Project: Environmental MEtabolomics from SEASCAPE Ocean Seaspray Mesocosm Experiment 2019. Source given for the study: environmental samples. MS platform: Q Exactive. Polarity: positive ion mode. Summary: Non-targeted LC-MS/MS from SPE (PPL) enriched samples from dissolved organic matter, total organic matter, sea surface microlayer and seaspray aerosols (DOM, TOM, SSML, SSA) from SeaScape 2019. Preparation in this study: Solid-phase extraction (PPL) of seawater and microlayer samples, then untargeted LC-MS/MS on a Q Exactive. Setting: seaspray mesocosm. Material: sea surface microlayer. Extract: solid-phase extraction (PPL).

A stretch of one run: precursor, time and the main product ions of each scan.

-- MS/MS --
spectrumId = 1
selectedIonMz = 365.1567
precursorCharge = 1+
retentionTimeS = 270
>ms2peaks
134.1749 = 1.86; 185.0948 = 1.80
201.7785 = 1.83; 207.0528 = 5.43
209.2583 = 1.76; 227.1044 = 1.65
233.0688 = 9.11; 238.0896 = 1.83
245.1157 = 1.64; 251.0802 = 6.74
277.0956 = 9.30; 292.1527 = 1.91
293.1055 = 1.63; 305.1136 = 1.69
321.1214 = 11.33; 347.1234 = 4.14
347.1658 = 13.43; 365.1563 = 100.00

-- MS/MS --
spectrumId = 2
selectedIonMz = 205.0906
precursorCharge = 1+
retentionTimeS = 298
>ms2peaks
131.0861 = 1.72; 139.0513 = 6.23
145.1013 = 2.23; 148.0575 = 1.33
159.0803 = 2.56; 159.1158 = 2.42
161.0646 = 27.78; 163.0278 = 2.15
163.0755 = 1.44; 177.1278 = 1.24
183.0777 = 57.03; 187.0743 = 1.27
205.0902 = 100.00

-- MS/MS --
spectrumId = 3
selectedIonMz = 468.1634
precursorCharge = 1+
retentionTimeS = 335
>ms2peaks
205.0161 = 6.49; 219.0296 = 6.81
222.0182 = 38.11; 248.0340 = 42.19
249.0419 = 21.02; 263.0569 = 22.78
275.0560 = 6.87; 292.0603 = 90.38
293.0696 = 18.99; 307.0840 = 67.77
336.0838 = 13.90; 337.0938 = 100.00
350.1028 = 6.16; 380.1126 = 64.84
381.1202 = 15.52; 395.1357 = 7.19
425.1451 = 50.49; 432.1947 = 6.11

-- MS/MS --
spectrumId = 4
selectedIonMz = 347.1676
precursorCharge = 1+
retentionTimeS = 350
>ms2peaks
138.0548 = 5.38; 164.0694 = 3.09
166.0498 = 5.53; 182.0809 = 3.97
226.0859 = 7.26; 240.0997 = 2.72
241.0975 = 7.69; 268.0968 = 7.37
269.0925 = 6.73; 283.1083 = 5.02
286.1065 = 4.61; 287.1024 = 13.21
289.1615 = 13.31; 301.1180 = 11.10
311.1014 = 3.71; 319.1281 = 5.86
329.1095 = 3.04; 347.1670 = 100.00

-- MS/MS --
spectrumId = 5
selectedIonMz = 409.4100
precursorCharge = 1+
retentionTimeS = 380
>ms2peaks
105.0690 = 2.68; 109.1093 = 2.83
114.1176 = 3.18; 121.8878 = 2.85
141.8446 = 2.72; 171.2144 = 2.59
186.2210 = 100.00; 187.2231 = 5.73
229.1386 = 2.99; 234.9454 = 3.42
241.0612 = 2.66; 247.0928 = 2.73
299.1263 = 3.35; 303.1158 = 2.94
317.1361 = 2.84; 347.1482 = 2.74
363.3031 = 2.77; 375.8157 = 2.76

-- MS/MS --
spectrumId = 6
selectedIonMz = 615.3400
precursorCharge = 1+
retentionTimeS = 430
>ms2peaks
614.3422 = 19.24; 615.3445 = 100.00

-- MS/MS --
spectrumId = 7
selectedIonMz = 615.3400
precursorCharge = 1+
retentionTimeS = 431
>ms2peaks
614.3417 = 17.76; 615.3444 = 100.00

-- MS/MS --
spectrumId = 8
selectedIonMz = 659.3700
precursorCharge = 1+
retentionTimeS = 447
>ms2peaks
143.1882 = 0.63; 179.8837 = 0.58
198.9122 = 0.57; 213.9595 = 0.68
243.9386 = 0.57; 257.7165 = 0.62
406.8754 = 0.60; 431.7450 = 0.72
643.8555 = 0.69; 652.4648 = 0.62
659.3710 = 100.00

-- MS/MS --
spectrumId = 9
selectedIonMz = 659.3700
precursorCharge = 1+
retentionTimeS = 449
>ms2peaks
237.9588 = 0.56; 659.3711 = 100.00

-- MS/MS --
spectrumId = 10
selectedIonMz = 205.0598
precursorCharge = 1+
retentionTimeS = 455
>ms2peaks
107.0844 = 9.11; 121.0636 = 8.66
131.0846 = 11.94; 135.0796 = 10.59
145.0639 = 7.98; 145.1002 = 19.32
149.1209 = 5.79; 159.0793 = 15.62
159.1159 = 17.15; 161.0949 = 8.97
163.1103 = 13.03; 176.9695 = 10.46
177.0898 = 11.33; 177.1264 = 5.98
187.0737 = 7.78; 187.1098 = 14.04
190.0770 = 9.62; 205.0625 = 100.00

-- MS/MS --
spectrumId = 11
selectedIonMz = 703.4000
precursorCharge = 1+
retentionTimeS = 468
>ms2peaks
96.9757 = 1.14; 125.9234 = 0.99
149.0596 = 1.06; 172.0872 = 1.10
183.0528 = 1.22; 212.7718 = 1.24
255.9744 = 1.12; 296.1723 = 1.22
306.0567 = 1.22; 352.9750 = 1.26
531.2264 = 1.30; 703.3962 = 100.00

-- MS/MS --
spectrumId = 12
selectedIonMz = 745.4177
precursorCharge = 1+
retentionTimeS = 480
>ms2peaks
745.4174 = 100.00

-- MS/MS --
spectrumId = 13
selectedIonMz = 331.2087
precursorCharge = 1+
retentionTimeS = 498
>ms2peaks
330.1998 = 0.73; 330.2426 = 15.56
331.2090 = 100.00; 331.2426 = 4.44

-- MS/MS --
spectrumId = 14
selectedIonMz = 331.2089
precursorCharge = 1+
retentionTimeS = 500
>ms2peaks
330.1973 = 0.95; 330.2426 = 10.21
331.2089 = 100.00; 331.2424 = 4.17

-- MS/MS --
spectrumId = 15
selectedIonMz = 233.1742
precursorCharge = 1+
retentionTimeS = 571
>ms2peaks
92.0729 = 29.71; 109.0992 = 28.12
113.0849 = 29.48; 117.0535 = 63.18
126.9800 = 29.89; 145.1001 = 62.17
149.0959 = 35.03; 159.0790 = 48.44
171.1158 = 29.68; 173.0938 = 64.00
173.1305 = 55.83; 187.1097 = 100.00
191.1054 = 46.46; 205.0844 = 46.30
205.1197 = 55.51; 215.0671 = 34.55
215.1046 = 51.93; 218.1068 = 50.18

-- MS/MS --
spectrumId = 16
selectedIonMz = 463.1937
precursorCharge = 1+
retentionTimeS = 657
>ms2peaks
69.0738 = 1.55; 101.8669 = 1.69
101.9917 = 1.87; 122.8744 = 1.74
259.7584 = 2.21; 283.0866 = 2.05
321.9327 = 1.81; 337.1840 = 1.76
347.1095 = 2.80; 357.1331 = 2.05
358.3130 = 1.88; 375.1389 = 3.88
387.7830 = 1.70; 421.9218 = 1.76
445.2773 = 15.75; 463.1924 = 100.00

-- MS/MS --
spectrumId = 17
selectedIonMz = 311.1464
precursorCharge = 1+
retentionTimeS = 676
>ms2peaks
66.9198 = 3.23; 73.1003 = 3.59
110.0973 = 3.26; 120.0427 = 3.58
127.1313 = 3.35; 131.0838 = 3.47
136.9311 = 3.19; 156.0761 = 3.46
196.1970 = 4.57; 234.9805 = 3.43
235.0037 = 4.13; 239.8933 = 3.23
240.0655 = 3.62; 253.9151 = 3.43
311.1456 = 100.00

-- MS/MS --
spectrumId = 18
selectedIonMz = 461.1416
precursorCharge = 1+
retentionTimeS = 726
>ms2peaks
123.1158 = 2.18; 152.0179 = 3.72
185.0188 = 2.10; 193.0495 = 7.36
217.0849 = 6.10; 251.0182 = 4.40
255.0857 = 7.12; 271.1505 = 6.27
277.0678 = 5.61; 306.8250 = 2.40
323.1487 = 19.43; 345.1303 = 11.05
363.0710 = 5.34; 363.1411 = 100.00
375.0663 = 4.79; 389.2507 = 38.43
428.2916 = 2.32; 461.1375 = 62.99

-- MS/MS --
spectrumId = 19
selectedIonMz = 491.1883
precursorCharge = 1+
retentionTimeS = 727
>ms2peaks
68.9596 = 3.34; 87.9016 = 3.63
185.1844 = 3.83; 187.0946 = 9.85
217.2553 = 3.53; 245.1383 = 19.52
247.0573 = 29.35; 265.1051 = 7.12
267.1215 = 14.33; 275.2164 = 3.68
285.1275 = 5.70; 285.1533 = 3.75
326.0648 = 3.50; 339.1017 = 3.58
357.1692 = 3.23; 425.3972 = 3.67
476.9647 = 3.68; 491.1890 = 100.00

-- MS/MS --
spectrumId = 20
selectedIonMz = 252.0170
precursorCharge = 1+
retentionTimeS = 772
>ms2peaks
57.0753 = 9.89; 58.0326 = 9.58
60.0704 = 9.85; 74.8847 = 13.93
135.8905 = 12.90; 183.9241 = 12.57
229.0009 = 100.00; 230.9993 = 23.30
247.0113 = 41.20

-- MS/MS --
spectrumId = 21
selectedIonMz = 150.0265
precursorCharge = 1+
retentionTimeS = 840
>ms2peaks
65.0383 = 0.50; 66.0417 = 0.76
94.0368 = 0.70; 112.0472 = 0.53
121.0281 = 1.68; 122.0316 = 12.13
150.0266 = 100.00

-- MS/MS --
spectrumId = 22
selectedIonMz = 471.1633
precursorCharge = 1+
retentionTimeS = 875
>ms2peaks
69.0691 = 5.23; 83.0392 = 2.07
118.9044 = 2.10; 135.1322 = 2.16
149.0230 = 100.00; 149.9888 = 2.19
189.0527 = 5.61; 193.0492 = 22.83
199.0736 = 3.92; 201.1510 = 2.44
217.0855 = 22.55; 243.0992 = 2.15
261.1113 = 8.79; 334.7193 = 2.11
341.0646 = 33.25; 359.0740 = 4.58
385.0908 = 6.12; 421.9679 = 2.25

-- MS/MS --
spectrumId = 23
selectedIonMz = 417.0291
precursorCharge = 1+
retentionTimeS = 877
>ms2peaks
59.0489 = 5.90; 97.0250 = 3.48
117.0903 = 4.88; 139.0727 = 9.64
155.0672 = 9.53; 197.1135 = 5.22
253.1408 = 2.75; 255.1559 = 100.00
325.0260 = 19.57; 381.0541 = 6.34
417.0284 = 32.28

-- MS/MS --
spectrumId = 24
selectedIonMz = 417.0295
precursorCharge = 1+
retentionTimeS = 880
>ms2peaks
59.0488 = 5.59; 117.0899 = 3.05
139.0721 = 7.40; 155.0674 = 8.81
197.1137 = 2.60; 213.1085 = 2.83
253.1387 = 3.31; 255.1562 = 100.00
289.1177 = 2.15; 325.0270 = 18.16
381.0516 = 4.19; 417.0284 = 22.53

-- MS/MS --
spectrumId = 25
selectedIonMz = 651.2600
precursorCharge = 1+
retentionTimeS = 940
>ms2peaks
308.0886 = 2.33; 309.0898 = 2.69
336.1196 = 65.67; 337.1230 = 100.00
338.1255 = 70.41

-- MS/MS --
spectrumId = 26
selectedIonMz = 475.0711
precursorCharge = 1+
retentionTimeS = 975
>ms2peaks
97.0253 = 2.69; 139.0724 = 6.25
155.0675 = 5.28; 172.0700 = 2.16
197.1139 = 4.53; 213.1089 = 11.81
255.1554 = 9.50; 291.1313 = 2.40
311.1821 = 3.96; 313.1976 = 100.00
383.0681 = 13.59; 439.0915 = 3.25
475.0702 = 19.21

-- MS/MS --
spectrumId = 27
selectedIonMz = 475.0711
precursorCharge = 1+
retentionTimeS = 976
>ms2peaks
97.0258 = 2.87; 139.0726 = 5.79
155.0675 = 5.28; 172.0702 = 2.56
197.1141 = 2.37; 213.1087 = 11.57
255.1560 = 11.41; 271.1505 = 2.15
291.1334 = 2.94; 311.1829 = 3.71
313.1978 = 100.00; 383.0680 = 12.41
439.0951 = 2.67; 475.0706 = 19.09

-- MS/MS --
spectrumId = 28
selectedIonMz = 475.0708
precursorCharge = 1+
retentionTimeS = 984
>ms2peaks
97.0258 = 2.15; 139.0729 = 4.13
155.0675 = 5.44; 172.0702 = 2.85
197.1147 = 3.27; 213.1093 = 10.58
255.1561 = 12.13; 271.1522 = 3.27
291.1324 = 3.01; 311.1842 = 2.69
313.1977 = 100.00; 347.1581 = 2.82
383.0677 = 13.77; 475.0693 = 15.11

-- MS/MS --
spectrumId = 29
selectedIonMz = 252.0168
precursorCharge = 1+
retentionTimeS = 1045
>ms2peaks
63.9992 = 33.12; 68.9707 = 39.62
77.9224 = 34.16; 78.9455 = 31.85
81.0457 = 31.48; 87.0076 = 31.01
126.1523 = 37.36; 208.9377 = 30.44
228.9995 = 100.00; 242.2858 = 34.01
247.0112 = 54.92

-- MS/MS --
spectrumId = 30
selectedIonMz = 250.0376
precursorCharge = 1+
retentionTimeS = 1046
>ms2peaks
80.0408 = 12.73; 115.0648 = 13.90
158.9014 = 14.52; 181.1927 = 14.09
189.0907 = 15.73; 205.0966 = 100.00
209.0024 = 12.96; 218.9425 = 14.38
229.0011 = 62.85

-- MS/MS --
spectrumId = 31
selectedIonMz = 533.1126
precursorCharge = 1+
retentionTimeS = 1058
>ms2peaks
97.0255 = 2.52; 139.0725 = 10.77
155.0675 = 10.83; 213.1089 = 4.35
255.1560 = 5.30; 271.1505 = 9.56
313.1974 = 18.42; 329.1914 = 3.54
349.1749 = 2.88; 369.2250 = 6.66
371.2395 = 100.00; 405.2006 = 2.17
441.1097 = 9.81; 533.1126 = 15.65

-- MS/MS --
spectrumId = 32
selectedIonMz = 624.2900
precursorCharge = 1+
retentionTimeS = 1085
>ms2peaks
110.0953 = 3.13; 138.0898 = 2.16
147.1161 = 3.69; 156.1013 = 18.64
434.2607 = 9.86; 452.2711 = 9.38
490.2884 = 7.86; 508.2997 = 35.01
524.3042 = 2.30; 526.3103 = 100.00
606.2690 = 3.07; 624.2819 = 2.29

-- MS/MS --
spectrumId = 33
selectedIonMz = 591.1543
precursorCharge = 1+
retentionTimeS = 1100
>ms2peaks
139.0727 = 11.35; 155.0679 = 8.06
197.1145 = 4.52; 213.1094 = 10.05
271.1513 = 2.75; 313.1971 = 7.00
329.1930 = 7.64; 371.2399 = 24.89
387.2339 = 4.43; 407.2145 = 3.94
427.2654 = 6.92; 429.2813 = 100.00
463.2421 = 2.53; 499.1506 = 7.82
591.1545 = 15.65

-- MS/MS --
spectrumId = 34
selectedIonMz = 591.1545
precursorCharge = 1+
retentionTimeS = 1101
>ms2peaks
139.0725 = 10.64; 155.0676 = 7.70
197.1141 = 4.23; 213.1091 = 10.16
271.1509 = 3.79; 313.1982 = 5.62
329.1922 = 7.54; 371.2395 = 22.77
387.2336 = 3.87; 407.2163 = 4.60
427.2661 = 5.22; 429.2811 = 100.00
463.2440 = 2.21; 499.1524 = 6.87
591.1537 = 16.09

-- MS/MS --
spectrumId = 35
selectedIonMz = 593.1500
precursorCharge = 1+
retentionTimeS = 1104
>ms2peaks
97.0249 = 2.90; 139.0728 = 10.49
155.0675 = 9.13; 197.1131 = 3.00
213.1094 = 10.27; 255.1538 = 2.63
271.1495 = 3.43; 313.1974 = 6.74
329.1923 = 8.69; 371.2397 = 21.89
387.2332 = 4.21; 409.2092 = 3.08
427.2638 = 5.15; 429.2810 = 100.00
431.2874 = 11.39; 465.2361 = 2.79
499.1492 = 6.22; 593.1509 = 12.95

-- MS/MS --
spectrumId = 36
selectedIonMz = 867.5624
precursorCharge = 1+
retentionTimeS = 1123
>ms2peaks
61.0631 = 5.04; 62.9818 = 3.78
79.9849 = 3.95; 87.1055 = 5.58
98.1259 = 7.87; 119.9391 = 5.27
148.8336 = 4.56; 430.9480 = 7.35
437.6679 = 5.05; 454.9564 = 4.99
459.7147 = 4.65; 490.5257 = 5.28
586.2985 = 5.05; 686.7902 = 4.97
750.1149 = 5.26; 795.5422 = 100.00
796.5390 = 15.00; 867.5638 = 95.31

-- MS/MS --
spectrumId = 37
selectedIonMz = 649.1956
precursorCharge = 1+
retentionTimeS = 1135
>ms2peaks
139.0725 = 14.66; 155.0674 = 9.83
197.1147 = 2.81; 213.1091 = 5.82
255.1551 = 5.92; 271.1509 = 8.76
329.1930 = 3.19; 371.2393 = 5.58
387.2348 = 7.39; 429.2807 = 19.03
445.2753 = 4.58; 465.2568 = 3.62
485.3076 = 6.67; 487.3226 = 100.00
521.2861 = 3.05; 557.1965 = 3.82
649.1963 = 13.13

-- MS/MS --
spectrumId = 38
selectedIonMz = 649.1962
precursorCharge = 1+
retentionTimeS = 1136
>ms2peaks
139.0729 = 13.85; 155.0675 = 9.74
197.1147 = 2.69; 213.1094 = 7.38
255.1575 = 4.07; 271.1513 = 9.84
329.1942 = 4.35; 371.2405 = 5.02
387.2348 = 7.32; 429.2818 = 19.59
445.2778 = 3.38; 465.2584 = 4.14
485.3082 = 7.00; 487.3235 = 100.00
488.3272 = 2.07; 521.2826 = 3.57
557.1935 = 4.45; 649.1967 = 13.15

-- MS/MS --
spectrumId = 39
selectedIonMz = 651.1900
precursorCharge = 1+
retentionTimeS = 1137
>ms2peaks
139.0726 = 13.96; 155.0671 = 11.25
213.1089 = 8.04; 230.1116 = 3.17
255.1554 = 5.92; 271.1506 = 8.33
329.1932 = 3.57; 371.2385 = 6.45
387.2325 = 7.33; 429.2807 = 19.68
445.2776 = 3.71; 467.2569 = 5.20
485.3063 = 6.38; 487.3224 = 100.00
489.3278 = 14.72; 523.2837 = 4.38
557.1953 = 5.78; 651.1937 = 13.42

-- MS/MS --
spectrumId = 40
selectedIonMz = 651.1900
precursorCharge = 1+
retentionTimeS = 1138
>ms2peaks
139.0727 = 13.40; 155.0673 = 11.43
213.1093 = 7.24; 255.1567 = 5.38
271.1512 = 9.77; 329.1904 = 3.09
371.2393 = 5.94; 387.2341 = 7.21
429.2811 = 21.08; 431.2843 = 3.04
445.2755 = 2.63; 467.2593 = 3.71
485.3071 = 7.22; 487.3229 = 100.00
489.3308 = 17.50; 523.2814 = 3.56
557.1904 = 4.79; 651.1934 = 12.82

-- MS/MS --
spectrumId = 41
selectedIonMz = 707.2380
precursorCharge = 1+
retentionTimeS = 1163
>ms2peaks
139.0728 = 16.33; 155.0674 = 8.11
197.1143 = 6.57; 213.1095 = 11.77
271.1503 = 5.88; 313.1982 = 6.54
329.1930 = 8.06; 387.2330 = 5.79
429.2853 = 5.72; 445.2770 = 7.72
487.3233 = 20.46; 503.3166 = 4.87
523.2979 = 5.00; 543.3539 = 7.62
545.3651 = 100.00; 579.3223 = 3.04
615.2344 = 3.58; 707.2401 = 11.76

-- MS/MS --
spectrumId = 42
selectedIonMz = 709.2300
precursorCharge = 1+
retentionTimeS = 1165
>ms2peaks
139.0724 = 16.11; 155.0673 = 12.11
197.1139 = 6.23; 213.1090 = 13.13
255.1546 = 3.53; 271.1513 = 6.87
313.1960 = 4.22; 329.1915 = 7.81
445.2765 = 8.34; 487.3226 = 21.44
489.3255 = 4.13; 503.3166 = 3.96
525.2998 = 4.90; 543.3466 = 4.74
545.3641 = 100.00; 547.3714 = 19.56
581.3218 = 4.56; 709.2367 = 16.00

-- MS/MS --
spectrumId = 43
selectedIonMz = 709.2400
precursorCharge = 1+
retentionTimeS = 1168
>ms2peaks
139.0724 = 11.50; 155.0677 = 10.83
197.1143 = 6.09; 213.1088 = 11.89
255.1570 = 4.20; 271.1510 = 8.12
313.1969 = 9.23; 329.1928 = 6.05
387.2346 = 4.90; 429.2815 = 6.18
445.2747 = 9.25; 487.3232 = 23.45
489.3281 = 4.32; 525.2989 = 5.26
543.3506 = 6.75; 545.3645 = 100.00
547.3713 = 15.33; 709.2327 = 17.08

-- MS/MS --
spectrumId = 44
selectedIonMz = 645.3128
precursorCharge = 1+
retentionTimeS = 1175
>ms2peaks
103.9876 = 3.24; 124.9993 = 6.04
142.1230 = 3.30; 146.9815 = 26.49
203.0441 = 3.17; 221.0548 = 11.46
226.9478 = 54.05; 244.9581 = 8.96
247.0702 = 15.87; 265.0810 = 42.63
321.1411 = 10.63; 327.0358 = 22.91
345.0484 = 19.08; 365.1691 = 100.00
443.1628 = 3.17; 445.1347 = 22.88
545.2248 = 18.69; 645.3177 = 4.82

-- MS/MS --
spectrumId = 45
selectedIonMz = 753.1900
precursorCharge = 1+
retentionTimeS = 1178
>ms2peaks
139.0729 = 6.57; 155.0679 = 6.93
197.1153 = 2.13; 213.1093 = 10.10
271.1534 = 3.11; 313.1972 = 3.13
329.1934 = 6.15; 445.2766 = 4.88
487.3236 = 17.31; 503.3197 = 2.60
543.3495 = 3.14; 545.3651 = 100.00
547.3724 = 8.79; 615.2312 = 3.95

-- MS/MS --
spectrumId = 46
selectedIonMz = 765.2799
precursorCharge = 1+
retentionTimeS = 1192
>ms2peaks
139.0727 = 16.53; 155.0673 = 17.93
197.1139 = 6.00; 213.1093 = 13.55
255.1564 = 7.76; 271.1505 = 16.16
329.1924 = 8.22; 371.2386 = 5.86
387.2359 = 9.89; 445.2766 = 6.32
487.3220 = 9.16; 503.3165 = 13.05
545.3643 = 22.25; 561.3589 = 4.96
581.3410 = 6.38; 601.3903 = 5.56
603.4061 = 100.00; 765.2755 = 16.00

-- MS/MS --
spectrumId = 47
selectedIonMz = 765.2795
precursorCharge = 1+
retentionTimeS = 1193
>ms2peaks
139.0727 = 14.78; 155.0674 = 16.83
197.1146 = 5.69; 213.1093 = 11.24
255.1549 = 6.12; 271.1509 = 14.32
313.1956 = 4.79; 329.1917 = 6.71
371.2369 = 5.67; 387.2333 = 8.44
487.3224 = 7.29; 503.3195 = 9.84
545.3653 = 27.12; 561.3601 = 5.93
581.3382 = 5.13; 601.3876 = 7.21
603.4073 = 100.00; 765.2800 = 15.04

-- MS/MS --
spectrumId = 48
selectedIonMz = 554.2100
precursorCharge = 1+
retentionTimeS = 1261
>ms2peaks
130.0768 = 11.32; 158.0715 = 7.47
198.9937 = 18.92; 209.0586 = 7.79
211.9959 = 4.60; 212.9717 = 8.55
220.1234 = 16.91; 220.9762 = 10.02
232.1241 = 4.71; 237.1253 = 10.19
238.9881 = 100.00; 261.9214 = 4.56
265.1218 = 36.33; 275.0237 = 11.04
301.0392 = 8.60; 340.1413 = 8.32
449.1262 = 7.32; 477.1241 = 4.56

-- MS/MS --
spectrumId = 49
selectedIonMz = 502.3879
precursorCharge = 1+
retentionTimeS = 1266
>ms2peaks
57.0695 = 6.01; 109.1003 = 3.01
139.0744 = 3.70; 149.1315 = 2.98
151.1472 = 3.47; 167.1428 = 4.32
195.1374 = 12.44; 243.1364 = 2.87
297.1830 = 3.62; 299.1992 = 2.71
326.1855 = 4.19; 327.1961 = 7.75
353.2469 = 100.00; 383.2567 = 3.67
439.3197 = 66.50

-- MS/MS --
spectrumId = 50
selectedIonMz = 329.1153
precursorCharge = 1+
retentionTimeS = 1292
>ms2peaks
56.0160 = 3.38; 78.9905 = 3.83
102.0455 = 3.92; 115.8951 = 4.23
154.0299 = 3.62; 194.2299 = 3.58
276.1245 = 4.04; 292.8216 = 4.21
293.0646 = 3.87; 325.1126 = 4.25
329.1172 = 100.00

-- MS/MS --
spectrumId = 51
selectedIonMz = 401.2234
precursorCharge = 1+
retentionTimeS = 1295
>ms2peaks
289.0980 = 23.41; 345.1608 = 100.00
401.2229 = 59.08

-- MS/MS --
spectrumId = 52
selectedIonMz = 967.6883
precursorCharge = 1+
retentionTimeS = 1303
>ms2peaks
57.0414 = 5.59; 63.0626 = 6.38
149.9912 = 6.62; 163.9975 = 6.03
167.0765 = 7.43; 228.9865 = 6.70
261.7052 = 5.99; 284.1543 = 6.88
527.2494 = 11.15; 613.1463 = 6.70
673.5743 = 6.53; 707.4799 = 10.39
781.8584 = 6.59; 967.6889 = 100.00

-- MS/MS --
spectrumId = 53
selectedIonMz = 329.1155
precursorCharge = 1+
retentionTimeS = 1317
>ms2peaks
59.0112 = 3.14; 59.0663 = 2.56
75.1036 = 3.09; 80.0591 = 2.85
80.9822 = 2.96; 101.9552 = 2.93
107.9240 = 2.74; 115.9503 = 3.26
173.9753 = 3.00; 221.0974 = 2.78
241.9453 = 5.06; 276.7004 = 3.16
329.1158 = 100.00

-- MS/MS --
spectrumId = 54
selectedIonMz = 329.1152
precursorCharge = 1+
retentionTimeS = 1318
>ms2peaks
57.9438 = 2.99; 58.9648 = 3.05
61.0347 = 2.43; 96.8797 = 2.76
103.1304 = 2.94; 131.0336 = 3.09
209.8946 = 3.05; 242.0947 = 3.53
245.7607 = 3.00; 329.1150 = 100.00

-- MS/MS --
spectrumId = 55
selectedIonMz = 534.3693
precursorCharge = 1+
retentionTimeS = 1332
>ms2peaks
265.0629 = 5.50; 321.1244 = 36.18
377.1868 = 100.00; 433.2493 = 11.60

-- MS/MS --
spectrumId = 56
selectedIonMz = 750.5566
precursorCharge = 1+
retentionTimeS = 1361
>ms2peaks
70.9764 = 9.26; 71.0255 = 5.69
85.1009 = 6.28; 121.9863 = 6.67
130.9252 = 6.36; 212.9865 = 6.45
239.0662 = 5.49; 248.0658 = 5.86
327.0775 = 100.00; 412.1192 = 7.18
419.6820 = 7.50; 437.6776 = 6.53
453.2182 = 99.76; 541.9512 = 6.07
579.3557 = 37.84; 651.9678 = 6.95

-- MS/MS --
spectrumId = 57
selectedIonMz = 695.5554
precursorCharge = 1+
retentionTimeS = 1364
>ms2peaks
68.0378 = 4.49; 84.0798 = 14.73
92.9942 = 4.34; 130.0852 = 4.30
254.2808 = 7.51; 255.0322 = 4.07
306.3147 = 80.32; 308.3278 = 7.56
324.3227 = 7.68; 351.3333 = 4.31
352.3170 = 7.70; 365.3540 = 17.37
366.3354 = 61.18; 369.3463 = 55.47
378.9196 = 6.30; 411.3495 = 7.90
521.4659 = 100.00; 539.4788 = 18.20

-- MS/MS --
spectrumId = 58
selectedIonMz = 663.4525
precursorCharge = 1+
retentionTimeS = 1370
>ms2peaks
327.0779 = 4.16; 383.1397 = 26.42
439.2021 = 78.12; 495.2646 = 100.00
551.3272 = 6.15

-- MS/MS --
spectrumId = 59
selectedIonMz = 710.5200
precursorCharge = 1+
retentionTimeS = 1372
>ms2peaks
179.2024 = 4.24; 180.1619 = 4.62
246.1963 = 4.17; 302.0086 = 4.16
308.7882 = 4.68; 439.2043 = 11.45
440.2057 = 38.57; 441.2098 = 24.04
495.2656 = 17.42; 496.2683 = 90.82
497.2717 = 100.00; 552.3335 = 18.60
553.3352 = 22.00; 559.4030 = 4.43
566.7278 = 4.63; 611.1592 = 5.44
615.7540 = 4.33; 687.4516 = 4.18

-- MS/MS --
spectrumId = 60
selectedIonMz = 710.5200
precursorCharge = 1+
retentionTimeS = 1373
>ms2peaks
65.9248 = 3.70; 120.0024 = 3.72
271.9944 = 3.99; 287.9263 = 3.75
322.0143 = 4.10; 384.1394 = 6.22
385.1430 = 4.19; 439.2015 = 10.03
440.2069 = 37.01; 441.2083 = 28.25
495.2629 = 18.96; 496.2062 = 4.00
496.2678 = 86.57; 497.2710 = 100.00
552.3290 = 16.50; 553.3342 = 29.66
594.9833 = 4.18; 652.3983 = 3.70
